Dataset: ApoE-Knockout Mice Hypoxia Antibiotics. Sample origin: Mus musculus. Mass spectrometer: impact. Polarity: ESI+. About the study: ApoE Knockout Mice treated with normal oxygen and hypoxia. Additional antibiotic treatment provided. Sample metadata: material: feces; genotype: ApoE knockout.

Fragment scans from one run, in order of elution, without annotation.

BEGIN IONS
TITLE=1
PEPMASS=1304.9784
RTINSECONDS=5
1304.972 29
1114.837 4
1081.454 5
713.953 5
711.953 11
704.977 10
703.960 58
703.437 5
702.962 30
701.960 100
701.835 7
685.945 19
685.841 5
684.947 8
683.955 39
681.952 6
649.784 5
646.220 6
622.042 5
617.960 4
582.024 5
561.913 5
END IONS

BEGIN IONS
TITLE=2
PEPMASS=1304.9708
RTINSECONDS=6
1304.978 17
713.961 8
711.952 11
704.964 5
703.953 50
702.963 14
701.961 100
686.945 4
685.947 8
684.975 5
684.925 4
683.946 30
681.977 4
162.122 4
END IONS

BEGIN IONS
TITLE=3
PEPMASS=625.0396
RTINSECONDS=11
623.031 34
622.028 100
558.015 5
541.008 4
540.005 17
477.988 7
475.992 5
393.970 4
END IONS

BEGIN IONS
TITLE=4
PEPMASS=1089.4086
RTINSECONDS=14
528.198 14
509.147 7
471.211 6
407.157 15
388.122 13
367.144 9
366.137 36
314.081 6
292.103 7
290.082 7
275.100 6
274.095 9
205.087 6
204.087 100
186.075 13
169.068 9
168.067 25
163.062 7
147.118 8
145.050 8
138.056 36
126.056 7
END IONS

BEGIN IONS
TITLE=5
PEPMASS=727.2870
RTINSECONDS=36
506.240 30
417.198 11
400.193 9
399.186 14
318.128 17
300.119 22
292.104 18
274.092 100
256.081 13
215.056 15
214.071 13
204.087 25
201.125 8
197.045 20
189.124 8
186.077 15
179.032 8
167.034 22
144.068 11
138.053 9
126.055 11
121.031 10
END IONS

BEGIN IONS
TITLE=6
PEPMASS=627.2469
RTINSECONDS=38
625.037 22
624.030 28
292.101 38
274.091 100
256.081 17
232.082 16
215.054 14
214.070 14
204.086 47
198.047 14
197.044 40
189.088 35
186.077 39
179.036 27
172.061 16
167.034 37
166.052 20
151.062 14
144.064 19
138.055 52
126.054 18
121.027 28
END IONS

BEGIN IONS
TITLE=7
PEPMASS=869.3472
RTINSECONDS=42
791.363 12
790.370 18
789.358 15
657.230 14
603.299 19
573.249 34
555.238 26
537.231 16
387.177 15
292.103 40
275.094 16
274.091 100
256.083 18
217.117 18
215.057 21
204.087 33
199.106 14
197.043 26
186.079 23
179.033 17
168.067 17
167.035 22
END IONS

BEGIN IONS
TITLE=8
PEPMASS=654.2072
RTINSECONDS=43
563.162 34
420.056 31
416.072 27
334.071 20
332.076 19
316.059 25
306.170 27
292.102 45
276.018 20
274.090 100
216.000 19
214.074 24
204.087 20
197.046 41
196.063 33
186.077 32
179.034 24
172.068 19
167.031 25
161.093 22
138.055 30
121.029 28
END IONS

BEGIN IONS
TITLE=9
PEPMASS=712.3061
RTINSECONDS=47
680.360 29
679.361 100
477.284 17
476.282 58
292.102 42
275.093 21
274.092 95
259.139 14
256.082 24
232.079 17
215.054 19
214.070 18
204.086 20
197.045 42
196.058 17
186.074 20
184.059 14
179.033 23
167.034 58
151.040 13
126.054 22
121.028 36
END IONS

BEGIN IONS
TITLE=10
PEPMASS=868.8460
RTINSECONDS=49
790.366 10
789.358 38
603.298 18
574.253 8
573.251 30
555.240 27
537.228 8
366.142 8
292.101 39
275.095 13
274.092 100
256.080 14
217.120 19
215.054 13
214.070 10
204.086 19
199.107 8
197.044 20
186.075 17
179.032 8
167.034 29
121.029 10
END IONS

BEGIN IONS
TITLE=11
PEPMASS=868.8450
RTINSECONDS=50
790.363 10
789.360 26
603.295 13
574.251 7
573.250 28
555.239 18
537.229 8
292.101 29
275.094 13
274.091 100
256.079 9
217.118 14
215.054 9
214.069 9
204.086 16
199.109 10
197.044 17
186.075 10
179.034 12
168.067 10
167.034 19
121.027 8
END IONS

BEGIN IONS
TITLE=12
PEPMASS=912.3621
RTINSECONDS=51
878.415 6
877.395 11
876.393 28
661.288 8
660.281 31
642.273 16
624.265 6
603.298 8
366.139 6
292.102 41
275.093 15
274.092 100
256.081 11
217.117 11
215.057 9
214.071 9
204.087 16
197.045 19
179.032 8
168.066 9
167.033 21
121.026 7
END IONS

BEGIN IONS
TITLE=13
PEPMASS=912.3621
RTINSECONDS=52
877.398 11
876.392 23
661.288 6
660.280 22
642.275 11
624.264 5
603.301 4
292.100 22
275.095 11
274.091 100
256.081 10
232.082 5
217.118 9
215.057 7
204.087 13
197.045 9
186.076 7
179.034 6
167.034 12
138.055 5
126.055 5
121.029 5
END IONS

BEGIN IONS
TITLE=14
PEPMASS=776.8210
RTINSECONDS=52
606.314 16
605.311 22
516.267 22
498.255 13
488.269 11
417.197 13
399.187 21
366.137 9
292.100 40
275.094 16
274.092 100
232.082 11
229.119 19
215.055 13
204.087 17
197.045 25
186.077 16
179.032 10
167.032 28
138.053 9
126.055 14
121.028 16
END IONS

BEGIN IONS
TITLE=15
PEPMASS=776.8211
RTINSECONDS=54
606.309 9
605.312 28
516.266 19
498.258 15
417.198 8
399.187 16
377.199 8
292.101 32
275.095 17
274.092 100
270.143 11
256.082 18
232.082 9
229.120 11
214.071 10
204.086 20
201.125 11
197.044 25
186.076 15
179.033 10
167.034 36
126.054 12
END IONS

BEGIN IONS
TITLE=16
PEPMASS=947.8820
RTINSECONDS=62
731.314 38
657.240 9
622.061 11
604.309 13
566.753 11
292.101 44
289.976 11
275.100 15
274.091 100
246.144 14
238.159 9
238.070 10
204.087 41
197.046 15
196.058 16
187.085 12
186.077 22
172.058 12
168.065 25
167.033 26
138.054 11
100.077 10
END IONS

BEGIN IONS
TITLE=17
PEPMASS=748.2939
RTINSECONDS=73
622.028 17
399.189 17
334.109 16
318.133 25
318.097 18
317.102 16
316.103 31
300.118 30
292.101 30
282.102 19
274.091 100
256.083 29
214.077 26
204.084 28
196.060 22
189.124 29
186.075 26
179.035 28
166.053 18
138.056 23
126.052 22
121.027 17
END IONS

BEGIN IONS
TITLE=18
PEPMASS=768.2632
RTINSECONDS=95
588.195 40
545.180 24
544.165 24
535.273 23
427.092 32
397.077 19
396.140 51
324.142 33
316.102 17
307.120 21
292.101 38
274.090 100
232.085 19
204.085 40
197.041 18
186.077 56
179.036 21
167.033 30
151.040 21
138.056 35
126.054 51
121.029 22
END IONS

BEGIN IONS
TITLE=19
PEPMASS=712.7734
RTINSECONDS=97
435.207 32
334.112 32
316.101 83
298.093 18
292.105 23
275.096 17
274.092 100
256.080 24
238.068 17
219.134 51
204.086 57
201.121 18
197.044 29
196.060 35
186.076 66
182.044 21
179.035 67
167.034 33
166.051 23
138.056 20
126.056 34
121.029 26
END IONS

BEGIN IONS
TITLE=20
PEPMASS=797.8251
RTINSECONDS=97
605.312 43
516.265 33
498.253 22
417.198 21
399.187 20
334.113 17
316.101 41
292.101 41
275.093 27
274.091 100
256.082 16
232.081 21
229.116 28
215.053 24
204.087 29
197.045 37
196.060 24
186.074 21
179.035 40
167.035 40
126.056 17
121.028 20
END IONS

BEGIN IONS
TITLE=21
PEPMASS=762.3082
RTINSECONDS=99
535.279 20
534.276 40
366.139 16
334.110 18
316.146 15
316.101 48
306.165 25
292.101 33
274.092 100
256.082 20
229.117 29
204.087 25
201.124 16
197.044 33
196.061 19
189.086 18
186.077 18
179.033 22
168.064 15
167.033 22
166.051 19
121.029 15
END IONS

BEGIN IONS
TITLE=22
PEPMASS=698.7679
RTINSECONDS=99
449.208 17
334.141 12
329.182 8
316.132 17
292.102 29
274.092 100
256.081 9
247.111 17
232.082 10
228.134 17
215.056 12
214.070 11
204.086 21
203.101 13
197.045 32
196.059 11
186.077 16
185.092 10
179.033 17
167.034 35
126.055 10
121.028 20
END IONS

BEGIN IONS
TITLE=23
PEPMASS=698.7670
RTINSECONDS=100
449.205 22
366.138 12
316.131 18
292.101 35
275.095 16
274.092 100
256.080 17
247.111 26
228.135 12
215.055 15
214.070 11
204.087 27
197.044 28
196.061 11
186.075 16
185.092 12
179.033 11
167.035 28
138.055 11
126.054 16
121.029 15
104.052 11
END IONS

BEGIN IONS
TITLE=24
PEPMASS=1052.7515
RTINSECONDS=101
496.186 4
495.182 9
449.212 4
368.128 6
366.137 8
324.139 9
293.107 10
292.102 42
275.093 14
274.091 100
256.082 13
215.053 4
214.072 5
204.086 44
197.045 12
186.076 15
179.035 10
168.063 7
167.034 15
144.068 8
138.053 12
126.055 7
END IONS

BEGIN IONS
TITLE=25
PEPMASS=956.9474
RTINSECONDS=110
752.436 6
751.431 12
604.299 7
495.182 6
377.143 5
293.108 4
292.102 35
275.094 19
274.092 100
256.081 9
215.139 10
215.056 6
211.145 5
204.086 23
197.045 9
196.059 6
186.076 15
179.034 7
168.065 5
167.033 18
126.055 9
121.029 5
END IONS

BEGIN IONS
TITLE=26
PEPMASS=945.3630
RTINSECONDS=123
498.286 7
480.277 10
463.271 6
462.266 27
351.119 8
350.116 44
337.252 5
191.082 13
161.045 6
160.043 100
END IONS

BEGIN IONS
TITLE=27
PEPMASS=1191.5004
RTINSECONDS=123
1111.542 11
1033.590 4
1032.588 9
1031.589 12
1014.580 7
1013.576 11
517.300 4
516.297 14
500.287 6
499.290 17
498.287 62
482.277 6
481.279 19
480.277 68
464.267 9
463.269 31
462.267 100
337.252 13
END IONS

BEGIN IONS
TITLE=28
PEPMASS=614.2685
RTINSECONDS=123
498.286 6
481.279 5
480.275 17
464.267 9
463.268 37
462.266 100
338.256 10
337.251 45
319.242 14
227.176 5
227.143 9
213.163 8
209.132 7
208.064 8
126.022 10
END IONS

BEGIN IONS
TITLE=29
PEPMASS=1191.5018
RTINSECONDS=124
1111.539 6
1032.582 6
1031.584 10
1014.579 5
1013.579 9
516.297 12
500.287 4
499.290 17
498.286 51
482.276 10
481.280 26
480.276 90
464.268 11
463.269 29
462.265 100
338.255 5
337.252 15
END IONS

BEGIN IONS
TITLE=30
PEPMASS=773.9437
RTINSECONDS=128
499.288 4
498.286 12
482.277 8
481.279 29
480.276 100
464.266 6
463.268 15
462.266 55
450.265 4
356.265 5
355.262 21
338.254 5
337.251 27
319.241 8
208.063 6
161.133 5
159.117 6
126.022 50
END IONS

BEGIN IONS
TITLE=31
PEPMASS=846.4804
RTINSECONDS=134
498.285 10
481.277 8
480.276 28
464.265 8
463.270 29
462.266 100
338.255 6
337.252 24
331.189 6
267.174 11
126.022 5
END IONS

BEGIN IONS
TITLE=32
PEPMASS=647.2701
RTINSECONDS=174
647.270 34
472.396 9
455.204 7
444.173 8
443.183 8
442.160 9
441.164 16
427.206 8
413.168 8
409.311 6
397.172 7
328.140 10
327.132 18
301.118 15
300.141 27
299.139 100
286.131 11
255.111 20
207.113 7
205.096 9
190.086 8
115.039 8
END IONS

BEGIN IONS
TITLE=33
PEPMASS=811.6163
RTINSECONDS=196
504.306 4
496.332 8
495.328 25
494.322 91
476.313 8
319.308 4
311.260 4
258.111 8
184.073 100
125.002 5
104.106 31
END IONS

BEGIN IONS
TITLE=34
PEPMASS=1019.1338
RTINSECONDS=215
1019.132 20
654.361 5
653.358 14
550.258 9
519.325 9
518.321 7
510.357 4
498.345 5
497.342 28
496.340 100
478.328 12
459.248 4
184.074 47
104.107 58
END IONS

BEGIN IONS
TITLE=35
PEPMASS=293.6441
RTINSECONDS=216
274.013 52
270.965 12
256.003 84
254.007 10
252.957 29
240.956 12
238.998 8
237.992 66
232.952 31
229.987 9
226.940 10
214.939 100
212.940 9
206.935 17
196.930 38
194.935 10
188.925 34
184.072 26
178.918 13
170.914 17
146.972 10
104.107 23
END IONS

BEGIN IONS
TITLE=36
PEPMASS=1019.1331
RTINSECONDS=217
1019.132 14
654.363 5
653.358 14
550.259 10
520.329 5
519.323 7
518.321 8
498.343 5
497.342 24
496.339 100
478.329 12
460.250 4
184.073 50
105.110 5
104.107 69
END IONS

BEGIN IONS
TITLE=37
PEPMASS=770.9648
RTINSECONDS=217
654.358 6
653.358 12
551.258 9
550.257 26
512.245 4
498.349 4
497.342 22
496.338 70
494.232 10
479.333 8
478.328 17
282.017 6
185.078 5
184.073 100
105.110 7
104.107 74
END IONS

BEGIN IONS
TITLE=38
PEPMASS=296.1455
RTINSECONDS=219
274.012 32
270.968 14
256.003 100
254.008 13
252.957 31
237.993 52
232.950 34
216.982 13
214.940 89
212.948 17
206.931 20
196.930 45
188.926 33
184.073 31
180.955 10
178.917 20
170.912 14
146.973 18
125.001 14
119.923 10
112.990 12
104.105 34
END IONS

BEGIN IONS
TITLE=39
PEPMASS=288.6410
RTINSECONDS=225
274.013 42
270.965 16
256.002 76
250.943 13
240.099 24
237.992 62
232.950 13
226.943 22
221.994 12
214.940 100
206.934 23
196.930 31
190.964 20
188.925 35
184.074 45
181.028 16
178.918 16
170.914 28
154.942 12
124.999 33
109.103 13
104.108 30
END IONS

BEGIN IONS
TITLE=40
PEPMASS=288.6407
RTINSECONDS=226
274.014 43
270.965 22
257.007 20
256.003 98
252.957 32
240.097 16
237.993 54
232.951 37
222.945 15
216.979 33
214.941 100
206.930 15
196.930 57
190.966 15
188.924 26
184.073 89
181.026 28
179.920 15
178.979 19
178.919 28
125.000 41
104.106 17
END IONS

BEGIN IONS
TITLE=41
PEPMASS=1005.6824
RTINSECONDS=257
1003.565 4
666.638 4
546.352 12
536.273 5
526.374 6
525.376 21
525.327 8
524.371 100
524.244 4
507.362 5
506.359 10
488.292 6
185.081 5
184.074 34
123.080 5
104.107 22
END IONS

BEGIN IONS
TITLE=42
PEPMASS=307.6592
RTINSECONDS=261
274.014 19
270.969 12
268.949 11
256.002 100
254.004 14
252.959 18
240.956 12
237.991 31
236.004 13
232.949 38
228.977 10
226.935 13
221.979 12
216.978 13
214.941 63
212.942 24
206.930 19
196.929 38
188.923 11
184.070 22
178.919 18
86.097 18
END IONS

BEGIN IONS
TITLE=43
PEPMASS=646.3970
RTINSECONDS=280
646.397 7
627.386 6
471.370 6
470.367 35
469.364 100
199.021 14
END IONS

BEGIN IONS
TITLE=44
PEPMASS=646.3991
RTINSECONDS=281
646.399 7
471.368 7
470.367 34
469.364 100
199.022 13
END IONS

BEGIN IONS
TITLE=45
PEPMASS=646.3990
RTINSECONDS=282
646.397 6
471.368 9
470.368 38
469.364 100
199.021 22
END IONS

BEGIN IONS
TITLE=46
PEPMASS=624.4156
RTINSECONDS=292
622.029 100
558.017 5
540.006 15
477.988 7
393.970 5
165.091 38
END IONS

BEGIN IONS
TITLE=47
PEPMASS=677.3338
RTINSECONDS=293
675.398 11
537.483 9
519.311 15
501.304 50
498.441 9
490.369 10
353.214 16
306.107 10
247.114 20
245.039 11
237.023 9
236.019 9
186.085 12
185.074 12
184.073 100
184.043 12
177.167 9
175.132 9
144.068 16
114.983 10
107.088 9
86.097 21
END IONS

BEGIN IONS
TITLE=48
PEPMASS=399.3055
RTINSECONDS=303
399.307 100
354.103 7
343.223 6
311.293 6
305.972 5
266.919 6
264.274 6
256.109 5
245.940 6
235.050 6
232.927 7
208.968 5
184.073 11
174.995 6
151.983 6
144.100 11
135.118 6
115.959 7
91.056 5
86.099 6
85.033 7
72.940 6
END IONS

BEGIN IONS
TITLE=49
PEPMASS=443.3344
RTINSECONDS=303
443.334 100
380.314 8
353.226 7
350.224 8
311.286 8
307.158 7
283.062 9
261.089 10
260.028 7
226.951 8
224.945 8
202.131 8
196.067 9
177.082 9
173.140 8
166.165 6
158.958 7
133.102 10
107.086 8
95.086 13
90.976 8
85.064 9
END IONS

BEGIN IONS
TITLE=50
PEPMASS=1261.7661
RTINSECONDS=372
572.522 10
368.143 6
367.141 15
366.138 98
205.089 12
204.086 100
187.079 7
186.077 58
168.065 13
144.064 9
138.056 11
126.053 11
END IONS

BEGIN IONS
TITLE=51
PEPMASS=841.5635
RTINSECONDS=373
841.564 100
783.580 5
782.565 7
642.434 7
641.424 9
625.413 5
624.419 4
623.417 12
443.292 6
442.287 5
441.282 26
424.280 5
423.271 26
241.142 11
223.131 7
204.090 7
184.142 6
184.075 11
183.137 11
146.985 8
110.085 4
95.088 4
END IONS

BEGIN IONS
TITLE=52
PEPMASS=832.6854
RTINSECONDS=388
774.510 6
670.629 12
652.625 20
649.512 11
300.290 9
282.279 22
265.254 5
264.270 8
185.077 11
184.073 100
146.982 6
86.096 5
END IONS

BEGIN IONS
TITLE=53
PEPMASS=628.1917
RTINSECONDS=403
429.090 16
373.083 22
371.102 20
359.030 47
357.066 30
356.070 43
355.070 100
341.016 13
331.101 26
303.019 32
300.063 29
299.061 64
287.006 18
286.007 13
285.011 51
282.047 13
281.053 23
267.994 13
267.000 23
225.043 66
223.064 75
167.055 23
END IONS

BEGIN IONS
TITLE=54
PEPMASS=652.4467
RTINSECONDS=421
649.384 4
636.422 5
504.399 4
437.306 5
436.302 26
435.302 77
264.268 9
219.158 7
218.155 100
184.075 8
178.125 6
171.010 4
END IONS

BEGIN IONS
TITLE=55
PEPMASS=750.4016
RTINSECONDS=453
712.381 16
711.378 28
711.295 8
710.379 45
709.382 100
660.898 7
635.749 8
574.397 8
569.471 8
547.855 7
460.966 7
440.948 9
319.224 7
313.254 7
184.074 29
173.095 6
164.009 7
163.110 8
149.100 7
135.120 7
135.079 7
133.084 7
END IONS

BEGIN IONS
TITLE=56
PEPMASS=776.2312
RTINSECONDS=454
430.085 11
429.089 20
373.078 14
372.103 13
371.100 33
361.022 10
360.025 21
359.029 52
357.065 14
356.069 24
355.069 100
341.015 10
300.063 10
299.062 56
297.082 13
285.011 14
281.053 14
225.044 18
223.063 45
184.073 17
167.057 21
149.046 10
END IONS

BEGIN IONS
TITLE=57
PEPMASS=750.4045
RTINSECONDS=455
748.549 6
732.150 5
713.391 5
712.377 22
711.380 45
710.386 33
709.535 5
709.378 100
709.292 7
693.353 7
485.355 6
397.919 8
385.260 8
188.152 7
184.076 21
160.122 5
125.136 6
104.092 5
80.933 5
END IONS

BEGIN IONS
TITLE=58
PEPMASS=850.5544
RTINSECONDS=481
784.549 13
783.568 42
783.456 8
782.568 100
780.565 8
724.497 22
723.494 59
601.503 10
600.502 14
599.500 40
578.521 11
577.519 14
521.132 8
362.925 15
227.955 9
226.953 32
164.996 20
158.961 13
146.982 55
104.103 8
87.104 8
86.099 8
END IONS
